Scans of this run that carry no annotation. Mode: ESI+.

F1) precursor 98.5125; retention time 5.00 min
++++ (>50%)	56.965

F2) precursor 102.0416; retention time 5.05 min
++++ (>50%)	56.965
+++ (15-50%)	79.018; 88.024
++ (4-15%)	70.013

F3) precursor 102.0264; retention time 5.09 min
++++ (>50%)	56.965; 79.018
+++ (15-50%)	70.013; 88.024

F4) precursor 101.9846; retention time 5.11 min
++++ (>50%)	56.965
+++ (15-50%)	79.018; 88.024
++ (4-15%)	70.013

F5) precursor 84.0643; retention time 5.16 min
++++ (>50%)	56.050
+ (<4%)	57.071; 67.055

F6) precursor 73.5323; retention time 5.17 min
++++ (>50%)	56.050
+++ (15-50%)	57.034; 70.827
++ (4-15%)	51.882; 70.830

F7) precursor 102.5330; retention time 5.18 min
++++ (>50%)	56.965
+++ (15-50%)	79.018; 88.024
++ (4-15%)	70.013

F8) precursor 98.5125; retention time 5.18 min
++++ (>50%)	56.965

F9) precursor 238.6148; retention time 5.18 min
++++ (>50%)	56.965
+++ (15-50%)	97.992; 173.095; 218.102
++ (4-15%)	81.071; 84.960; 95.086; 115.054; 116.002; 139.017; 159.080; 186.080; 195.066; 195.085; 198.000; 204.090

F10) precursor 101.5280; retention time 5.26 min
++++ (>50%)	56.965; 79.018
+++ (15-50%)	70.013; 88.024

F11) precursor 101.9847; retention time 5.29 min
++++ (>50%)	56.965
+++ (15-50%)	79.018; 88.024
++ (4-15%)	70.013

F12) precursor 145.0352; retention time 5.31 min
++++ (>50%)	122.019
+++ (15-50%)	145.035
++ (4-15%)	60.987; 78.998; 97.008; 121.966
+ (<4%)	104.009

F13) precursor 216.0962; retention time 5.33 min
++++ (>50%)	57.071
+++ (15-50%)	56.966
++ (4-15%)	84.960; 92.950; 165.049; 170.041; 175.088
+ (<4%)	161.036; 184.092; 211.028

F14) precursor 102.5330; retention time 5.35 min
++++ (>50%)	56.965
+++ (15-50%)	79.018; 88.024
++ (4-15%)	70.013

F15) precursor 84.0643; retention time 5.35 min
++++ (>50%)	56.050
++ (4-15%)	67.055
+ (<4%)	57.071

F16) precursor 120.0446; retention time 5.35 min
++++ (>50%)	102.092
++ (4-15%)	57.048; 64.893; 74.060; 120.044

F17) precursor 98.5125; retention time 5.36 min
++++ (>50%)	56.965

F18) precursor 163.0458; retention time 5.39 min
++++ (>50%)	140.030; 163.046
+++ (15-50%)	139.982
++ (4-15%)	80.946; 84.960; 105.034; 116.966; 122.019; 138.034

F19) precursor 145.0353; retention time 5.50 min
++++ (>50%)	122.019
+++ (15-50%)	145.035
++ (4-15%)	60.987; 78.998; 97.008; 121.966
+ (<4%)	62.930; 104.009

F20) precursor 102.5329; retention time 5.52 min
++++ (>50%)	56.965
+++ (15-50%)	79.018; 88.024
++ (4-15%)	70.013

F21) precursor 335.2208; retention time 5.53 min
++++ (>50%)	201.164; 335.219
+++ (15-50%)	89.060; 119.086
++ (4-15%)	56.966; 65.061; 81.070; 84.960; 91.054; 93.070; 103.905; 107.086; 107.100; 109.101; 121.101; 133.102; 143.086; 145.101; 151.150; 156.173; 271.205; 317.210

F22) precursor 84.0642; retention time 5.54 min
++++ (>50%)	56.050

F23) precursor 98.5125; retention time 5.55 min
++++ (>50%)	56.965

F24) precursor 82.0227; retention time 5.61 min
++++ (>50%)	56.965
+++ (15-50%)	67.511; 69.666; 69.670
++ (4-15%)	50.731; 62.324; 73.744; 73.936; 76.516

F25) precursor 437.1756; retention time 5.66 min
++++ (>50%)	437.175
+++ (15-50%)	360.136
++ (4-15%)	283.097; 359.129

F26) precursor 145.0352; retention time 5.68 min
++++ (>50%)	122.019
+++ (15-50%)	145.035
++ (4-15%)	60.987; 78.997; 97.008; 121.966
+ (<4%)	62.930; 104.009

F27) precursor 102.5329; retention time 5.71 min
++++ (>50%)	56.965
+++ (15-50%)	79.018; 88.023
++ (4-15%)	70.013

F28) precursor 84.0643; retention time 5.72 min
++++ (>50%)	56.050

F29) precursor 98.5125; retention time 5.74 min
++++ (>50%)	56.965

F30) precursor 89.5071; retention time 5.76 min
++++ (>50%)	72.081
+++ (15-50%)	61.029
++ (4-15%)	72.045

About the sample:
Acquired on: Q Exactive Plus
Run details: state: CA; extract: methanol/dichloromethane/ethyl acetate/acetonitrile 1:1:1:1; setting: city: Ladera Ranch; method: C18 reverse phase, positive mode, Q Exactive Plus; material: backyard soil
Project: Universtiy of Oklahoma USA soils 2019
MassIVE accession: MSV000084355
